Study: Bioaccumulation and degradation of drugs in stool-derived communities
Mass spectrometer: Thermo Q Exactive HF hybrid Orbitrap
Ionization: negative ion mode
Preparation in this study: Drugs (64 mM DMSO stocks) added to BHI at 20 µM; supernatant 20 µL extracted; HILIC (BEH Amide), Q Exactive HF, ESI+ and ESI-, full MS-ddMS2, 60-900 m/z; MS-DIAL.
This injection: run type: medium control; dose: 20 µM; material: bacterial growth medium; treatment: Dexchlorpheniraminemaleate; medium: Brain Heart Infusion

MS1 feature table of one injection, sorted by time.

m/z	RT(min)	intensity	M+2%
111.008	2.97	1.1e6	-
243.062	2.97	1.1e6	-
215.067	2.97	1.1e6	-
171.041	2.97	9.0e5	-
116.928	2.97	7.7e5	-
287.173	2.97	7.0e5	-
388.147	2.97	6.9e5	-
337.125	2.97	5.7e5	-
115.920	2.97	5.5e5	-
189.051	2.97	5.4e5	-
406.220	2.97	5.4e5	-
320.110	2.97	5.3e5	-
359.194	2.97	4.9e5	-
100.933	2.97	4.8e5	-
361.137	2.97	4.1e5	-
492.294	2.97	4.1e5	-
460.242	2.97	3.7e5	-
382.173	2.97	3.7e5	-
516.279	2.97	3.3e5	-
276.084	2.97	3.2e5	-
245.089	2.97	3.2e5	-
444.174	2.97	3.2e5	-
331.126	2.97	2.9e5	-
326.147	2.97	2.9e5	-
305.018	2.97	2.9e5	-
357.104	2.97	2.7e5	-
388.221	2.97	2.6e5	-
296.137	2.97	2.6e5	-
248.089	2.97	2.6e5	-
485.201	2.97	2.5e5	-
340.163	2.97	2.5e5	-
390.116	2.97	2.4e5	-
391.148	2.97	2.3e5	-
395.131	2.97	2.1e5	-
403.147	2.97	1.9e5	-
420.235	2.97	1.9e5	-
416.215	2.97	1.6e5	-
378.152	2.97	1.5e5	-
217.083	2.97	1.5e5	-
498.232	2.97	1.5e5	-
283.105	2.97	1.5e6	-
244.141	2.97	1.4e6	-
460.224	2.97	6.2e5	-
497.102	2.97	5.2e5	-
365.121	2.97	4.2e5	-
317.183	2.97	2.4e5	-
318.094	2.97	2.4e5	-
814.794	2.97	2.0e5	-
418.158	2.97	1.8e5	-
445.242	2.97	1.4e5	-
293.049	2.97	1.4e5	-
263.089	2.97	1.4e5	-
282.121	2.98	1.2e6	-
491.164	2.98	1.0e6	-
348.105	2.98	6.9e5	-
306.094	2.98	2.0e5	-
314.112	2.98	1.9e5	-
377.132	2.98	1.4e5	-
279.066	2.98	1.3e5	-
294.083	2.99	1.2e6	-
245.126	2.99	9.8e5	16
229.046	2.99	5.2e5	-
519.158	2.99	4.6e5	-
532.238	2.99	3.2e5	-
462.185	2.99	3.2e5	-
242.078	2.99	2.7e5	-
316.115	2.99	2.5e5	-
171.006	2.99	1.3e5	-
314.055	2.99	1.3e5	-
111.008	3.00	1.5e6	-
274.152	3.00	6.8e5	-
201.051	3.00	6.6e5	-
345.178	3.00	4.8e5	-
224.068	3.00	3.8e5	-
217.119	3.00	3.3e5	-
191.029	3.00	3.1e5	-
490.180	3.00	2.2e5	-
681.178	3.00	2.1e5	-
520.750	3.00	1.9e5	-
540.171	3.00	1.8e5	-
704.239	3.00	1.6e5	-
487.252	3.00	1.5e5	-
317.147	3.00	4.7e5	-
404.142	3.00	3.5e5	-
304.526	3.00	3.3e5	-
374.132	3.00	3.3e5	-
521.739	3.00	2.7e5	-
660.809	3.00	2.6e5	-
610.060	3.00	1.8e5	-
336.042	3.00	1.6e5	-
224.023	3.00	1.4e5	-
414.284	3.00	1.3e5	-
302.147	3.01	7.7e5	8
230.126	3.01	6.0e5	-
268.105	3.01	3.9e5	-
161.093	3.01	3.2e5	-
303.167	3.01	2.7e5	-
361.045	3.01	2.5e5	-
359.169	3.01	1.7e5	-
335.157	3.02	7.2e5	-
269.089	3.02	6.9e5	-
324.529	3.02	4.8e5	-
652.344	3.02	2.3e5	-
386.277	3.02	1.8e5	-
228.062	3.02	1.7e5	-
513.124	3.02	1.7e5	-
487.211	3.02	1.5e5	-
301.163	3.03	7.0e5	-
260.137	3.03	5.7e5	-
273.157	3.03	5.3e5	-
395.241	3.03	4.2e5	-
203.103	3.03	3.8e5	-
616.295	3.03	2.0e5	-
569.684	3.03	1.9e5	-
477.148	3.03	1.7e5	-
620.218	3.03	1.5e5	-
403.183	3.03	1.4e5	-
370.137	3.03	1.3e5	-
259.141	3.03	8.3e5	-
333.060	3.03	8.0e5	-
288.132	3.03	5.0e5	-
589.280	3.03	3.5e5	-
184.001	3.03	3.0e5	-
191.009	3.03	2.6e5	-
333.178	3.03	1.8e5	-
405.127	3.03	1.7e5	-
116.071	3.04	1.1e6	-
402.200	3.04	8.9e5	-
621.201	3.04	5.8e5	-
515.320	3.04	4.8e5	-
361.173	3.04	4.1e5	-
360.189	3.04	2.5e5	-
287.148	3.04	2.4e5	-
352.108	3.04	1.7e5	-
854.778	3.04	1.6e5	-
289.152	3.04	1.4e5	-
242.115	3.04	1.3e5	-
307.151	3.05	1.5e6	-
549.181	3.05	4.9e5	-
190.974	3.05	4.4e5	-
389.168	3.05	2.7e5	-
606.075	3.05	2.0e5	-
564.180	3.05	1.9e5	-
578.689	3.05	5.1e5	-
324.037	3.05	3.5e5	-
388.184	3.05	3.0e5	-
375.152	3.05	2.7e5	-
492.159	3.05	2.1e5	-
338.067	3.05	1.7e5	-
458.078	3.05	1.5e5	-
649.082	3.05	1.4e5	-
347.157	3.06	5.0e5	-
113.936	3.07	8.1e5	-
344.040	3.07	3.2e5	-
195.859	3.07	2.0e5	-
291.794	3.07	1.6e5	-
210.904	3.07	1.3e6	-
158.978	3.07	1.2e6	16
97.959	3.07	4.3e5	-
79.956	3.07	2.3e5	-
164.934	3.07	1.5e5	-
130.983	3.07	1.4e5	-
585.295	3.07	1.4e5	-
196.923	3.08	9.4e5	-
282.157	3.08	5.6e5	-
288.987	3.08	4.2e5	-
196.931	3.08	2.4e5	-
196.885	3.08	2.3e5	-
259.023	3.09	7.5e5	-
421.076	3.09	5.3e5	-
356.990	3.09	4.1e5	-
216.909	3.09	2.8e5	-
350.103	3.09	5.3e5	-
301.199	3.09	3.1e5	-
273.193	3.10	3.9e5	-
618.672	3.10	3.9e5	-
191.069	3.11	5.8e5	-
89.024	3.11	4.8e5	-
96.969	3.12	1.3e6	-
457.538	3.12	2.3e5	-
530.295	3.12	2.1e5	-
619.174	3.12	1.4e5	-
477.541	3.12	2.4e5	-
111.008	3.14	1.2e6	-
191.009	3.14	2.1e5	-
477.050	3.14	3.4e5	-
497.053	3.15	2.2e5	-
496.562	3.15	1.4e5	26
96.969	3.17	1.4e6	-
111.008	3.17	1.4e6	-
191.032	3.17	1.6e5	-
146.938	3.17	7.4e5	-
190.973	3.17	5.5e5	-
191.029	3.17	3.2e5	-
191.067	3.17	7.7e5	-
96.959	3.17	6.4e5	-
89.024	3.17	5.4e5	-
87.008	3.17	3.8e5	-
88.040	3.18	3.0e5	-
191.009	3.18	2.9e5	-
61.987	3.18	2.7e5	-
191.011	3.18	2.3e5	-
68.995	3.21	6.8e5	-
190.969	3.21	6.1e5	-
61.987	3.22	3.9e5	-
96.969	3.22	1.5e6	-
116.928	3.22	9.4e5	-
111.019	3.23	2.4e5	-
118.050	3.24	5.4e5	-
121.029	3.24	3.3e5	-
232.931	3.24	1.3e5	-
190.973	3.25	4.0e5	-
87.008	3.25	2.5e5	-
116.928	3.26	9.5e5	-
174.956	3.27	1.5e6	-
124.040	3.27	2.3e5	-
89.024	3.28	4.8e5	-
68.995	3.28	6.6e5	-
242.943	3.29	1.5e5	-
116.928	3.31	1.0e6	-
89.024	3.31	4.7e5	-
68.995	3.31	8.1e5	-
231.932	3.32	1.3e6	-
118.050	3.32	4.9e5	-
187.941	3.32	2.5e5	-
96.969	3.32	1.3e6	-
89.024	3.32	5.5e5	-
289.937	3.32	2.0e5	-
293.049	3.32	1.4e5	-
190.973	3.35	2.8e5	-
112.964	3.35	1.4e5	-
180.973	3.37	3.2e5	-
191.068	3.37	3.0e5	-
113.007	3.37	1.7e5	-
116.928	3.37	1.2e6	-
89.024	3.39	5.2e5	-
113.007	3.39	1.9e5	-
96.969	3.40	1.2e6	-
100.933	3.41	3.8e5	-
190.970	3.41	2.8e5	-
191.070	3.41	1.8e5	-
111.008	3.41	5.1e5	-
88.040	3.44	2.9e5	-
273.942	3.44	1.8e5	-
100.933	3.44	6.5e5	-
118.050	3.44	4.5e5	-
61.987	3.47	7.8e5	-
100.933	3.48	8.5e5	-
134.894	3.51	2.6e5	-
68.995	3.52	9.4e5	-
173.926	3.53	4.4e5	-
100.933	3.53	1.2e6	-
96.969	3.53	1.1e6	-
115.920	3.56	1.5e6	-
88.040	3.56	2.9e5	-
112.962	3.56	2.0e5	-
171.910	3.57	3.8e5	-
99.925	3.57	3.1e5	-
129.936	3.57	1.5e5	-
190.972	3.57	1.4e5	-
100.933	3.57	1.5e6	-
96.969	3.58	1.1e6	-
144.923	3.58	9.0e5	-
144.923	3.60	9.8e5	-
113.006	3.60	1.7e5	-
196.894	3.60	3.1e5	-
96.969	3.61	1.1e6	-
100.933	3.61	1.4e6	-
61.987	3.61	8.7e5	-
96.969	3.65	1.0e6	-
100.933	3.65	1.3e6	-
112.963	3.65	1.8e5	-
114.933	3.66	1.9e5	-
111.008	3.66	2.1e5	-
115.920	3.67	1.4e6	-
144.923	3.67	8.6e5	-
118.050	3.67	4.8e5	-
134.046	3.67	1.6e5	-
117.928	3.68	3.7e5	-
164.956	3.69	3.2e5	-
299.919	3.69	2.2e5	-
197.963	3.70	5.4e5	-
113.006	3.73	1.6e5	-
129.975	3.73	1.6e5	-
61.987	3.74	8.8e5	-
112.962	3.74	1.8e5	-
146.965	3.77	7.3e5	-
100.933	3.77	1.4e6	-
144.923	3.77	8.9e5	-
